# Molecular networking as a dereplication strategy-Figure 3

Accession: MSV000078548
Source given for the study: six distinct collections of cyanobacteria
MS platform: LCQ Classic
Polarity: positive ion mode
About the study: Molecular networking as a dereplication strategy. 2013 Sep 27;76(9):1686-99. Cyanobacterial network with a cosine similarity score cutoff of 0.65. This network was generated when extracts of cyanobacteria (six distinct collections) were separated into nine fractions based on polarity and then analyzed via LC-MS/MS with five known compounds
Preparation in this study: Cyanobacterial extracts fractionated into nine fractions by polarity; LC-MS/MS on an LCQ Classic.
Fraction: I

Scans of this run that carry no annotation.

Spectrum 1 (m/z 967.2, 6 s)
mz: 689.0 688.0 687.0 671.0 949.1 948.1 886.3 670.0 669.0 887.0 655.8 608.1 607.1 888.3
int: 1000 675 347 288 275 163 155 91 77 43 39 28 27 22

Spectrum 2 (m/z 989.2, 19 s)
mz: 710.9 710.0 989.2 628.8 718.8 616.5 607.3 661.0 520.1 608.4
int: 1000 198 137 71 49 27 26 23 22 22

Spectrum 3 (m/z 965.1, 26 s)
mz: 685.0 896.1 761.3 682.3 828.6 786.2 780.3 686.3 848.1 669.0 849.0 688.4 879.8 799.1 936.3 858.3 760.2 836.2 790.4 925.5 838.3 839.5 623.9 814.2 798.3 768.3 897.3 637.4 663.3 788.2 770.3 603.4 884.4 607.3 829.3 646.0
int: 1000 860 782 734 718 695 634 621 533 506 481 430 412 405 385 377 374 374 372 349 316 312 298 270 268 258 251 231 187 177 172 169 167 167 165 160

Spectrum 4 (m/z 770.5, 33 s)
mz: 634.4 566.5 498.5 743.4 362.4 430.5 517.7 644.6 273.0 486.8 484.5 363.7 224.3 724.4 452.5 702.7 697.9 753.4 508.7 728.3
int: 1000 846 406 379 378 358 254 206 187 158 145 133 132 125 122 120 81 66 66 59

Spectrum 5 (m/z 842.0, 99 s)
mz: 808.8 705.2 773.5 471.2 679.0 774.2 832.6 648.5 701.6 715.3 587.6 637.3 590.9 657.7 630.1 533.1 645.5 392.5 679.6 532.5 577.6 584.6 724.3 780.9 619.4 518.4 756.0 552.8 660.3 631.1 783.2 658.4 530.5
int: 1000 735 675 571 464 454 436 431 403 385 332 270 198 159 144 143 137 136 113 111 104 103 100 94 81 76 73 67 61 59 51 50 40

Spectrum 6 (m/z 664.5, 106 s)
mz: 596.4 548.7 664.3 536.6 607.8 617.9 622.5 584.2 538.5 530.5 546.4 288.7 606.3 414.6 468.4 362.1 544.5 470.6 466.6 636.8 617.2 326.4 460.1 375.7 647.4 528.5
int: 1000 900 823 757 665 544 460 441 434 374 356 334 290 281 280 275 238 237 207 160 160 143 135 135 132 123

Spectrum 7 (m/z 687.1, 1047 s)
mz: 496.0 339.9 410.9 312.0
int: 1000 548 104 44

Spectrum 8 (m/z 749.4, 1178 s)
mz: 749.4 499.2 498.4 486.1 459.2 705.4
int: 1000 17 17 7 7 6

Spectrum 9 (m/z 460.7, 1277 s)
mz: 218.8 133.9 242.7 206.4 349.7 387.0
int: 1000 184 124 32 22 21

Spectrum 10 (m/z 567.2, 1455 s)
mz: 567.2 494.2 450.3 422.2 495.3 493.5 423.5 438.5
int: 1000 25 17 10 8 7 6 6

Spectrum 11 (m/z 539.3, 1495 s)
mz: 539.2 507.3 508.2 343.5 495.0 253.7 470.8 220.8 494.1 412.8 199.0 435.5 466.0 342.9 403.6 411.6 309.0 402.4
int: 1000 861 434 141 118 92 87 87 83 71 68 60 48 42 25 24 22 20

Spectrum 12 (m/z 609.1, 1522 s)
mz: 591.0 531.1 559.1 609.1 577.1 563.1 549.0 515.3
int: 1000 325 146 113 61 44 43 38

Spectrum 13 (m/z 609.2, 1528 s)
mz: 591.1 531.1 609.2 559.0 577.0 562.9 549.2 540.3 592.1 515.2 485.3 532.4
int: 1000 530 195 151 133 110 50 49 39 32 29 20

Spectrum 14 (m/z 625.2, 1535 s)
mz: 538.1 607.1 581.0 625.3 565.2 521.1 566.0 547.2 477.2 537.2 556.4 473.8 387.8 461.3 420.8 504.0
int: 1000 888 479 431 371 274 66 64 61 57 37 36 32 25 22 20

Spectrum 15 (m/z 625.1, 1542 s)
mz: 538.1 581.1 607.0 565.1 521.2 625.3 537.3 494.0 566.1 609.7 592.8 579.0 564.5 547.0 549.0 341.5 476.9 388.7 253.2
int: 1000 874 820 423 355 325 121 85 76 75 74 61 57 57 36 29 28 22 20

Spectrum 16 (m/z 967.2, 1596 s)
mz: 689.0 688.1 886.4 687.2 841.0 830.3 948.1 887.2 949.2 608.2 456.6 898.6 451.5 874.6 671.1 902.8 627.0 827.3 560.7 492.0 654.5 588.5 884.7 840.4 812.9 818.4 806.1 794.1 838.4 807.9 559.3 371.5 888.8 848.1 853.9
int: 1000 817 520 418 367 317 281 231 188 181 154 149 129 126 122 119 110 109 102 94 93 93 74 72 68 65 64 61 60 59 59 54 53 44 27

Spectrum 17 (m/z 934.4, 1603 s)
mz: 900.5 797.3 807.4 903.6 594.6 655.9 662.7 729.7 419.3 536.7 865.0 916.6 819.9 850.0 915.5 546.5 657.3 862.3 866.4
int: 1000 390 318 303 291 271 253 244 233 201 198 165 146 133 124 84 72 58 52

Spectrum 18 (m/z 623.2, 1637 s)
mz: 605.1 531.0 558.9 591.0 418.8 429.0
int: 1000 455 103 101 23 21

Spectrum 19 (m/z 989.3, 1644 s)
mz: 711.0 710.2 989.2 617.2 543.3
int: 1000 500 203 133 111

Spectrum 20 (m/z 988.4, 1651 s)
mz: 710.0 988.3 709.0 722.5 624.9
int: 1000 483 421 140 59

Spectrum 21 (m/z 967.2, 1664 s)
mz: 688.9 688.0 671.0 669.8 687.1 887.1 686.5 967.5 948.5 607.8 938.6 396.9 802.0 886.2 949.8 899.8 587.5 947.7 558.7 594.2 657.0 607.1 379.5 625.0
int: 1000 828 241 169 137 120 119 83 74 60 59 58 57 56 56 50 50 42 39 33 33 32 21 20

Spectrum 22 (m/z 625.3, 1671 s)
mz: 625.3 567.6 498.6 430.2 304.4 538.5 381.5 601.0 352.8 496.9 338.7 488.7 431.5 489.7 579.2
int: 1000 392 383 198 186 131 119 71 58 51 49 44 44 36 35

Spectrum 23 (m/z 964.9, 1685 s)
mz: 687.0 669.0 670.4 886.4 685.0 947.2 897.0 932.4 685.7 905.8 885.0 654.9 835.3 547.2 331.5 352.3 574.9
int: 1000 169 133 125 77 65 50 42 35 34 33 31 28 27 25 24 22

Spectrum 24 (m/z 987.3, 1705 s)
mz: 709.0 629.2 607.2 987.1 708.1 704.8 606.0 690.6
int: 1000 113 101 67 40 37 31 30

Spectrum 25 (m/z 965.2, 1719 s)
mz: 687.0 668.9 686.1 886.4 685.1 829.8 828.0 687.8 947.2 654.8 929.1 730.5 905.3 550.8
int: 1000 213 167 111 66 60 41 41 36 28 25 25 23 20

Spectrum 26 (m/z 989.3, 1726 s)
mz: 711.0 989.3 629.1 710.0 635.2 667.2 678.9 549.1 533.7
int: 1000 207 127 71 59 56 47 37 21

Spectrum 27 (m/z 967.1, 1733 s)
mz: 689.0 688.0 687.0 671.1 670.0 886.3 948.0 656.9 624.8 611.2 948.7 887.1 831.6 763.3 669.0 616.1
int: 1000 706 385 88 86 78 64 63 63 57 50 42 36 34 33 30

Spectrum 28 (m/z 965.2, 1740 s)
mz: 687.0 669.0 685.1 686.1 655.0 886.3
int: 1000 162 141 117 48 39

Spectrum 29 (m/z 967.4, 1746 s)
mz: 689.0 688.1 687.1 671.0 886.2 887.3 670.0 690.0 949.0 947.9 657.0 669.1 781.0 686.2 672.0 656.2 607.8 935.4 753.6 907.6 888.2
int: 1000 545 447 179 137 90 62 58 52 51 44 42 34 31 30 28 25 25 24 22 22

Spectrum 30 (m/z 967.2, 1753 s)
mz: 689.0 688.0 687.0 670.9 886.2 934.0 669.9 948.2 907.2 887.3 669.1 686.1 885.4 607.3 949.1 654.9 656.0 967.4
int: 1000 549 481 171 122 62 52 51 50 45 44 38 34 33 29 27 23 23
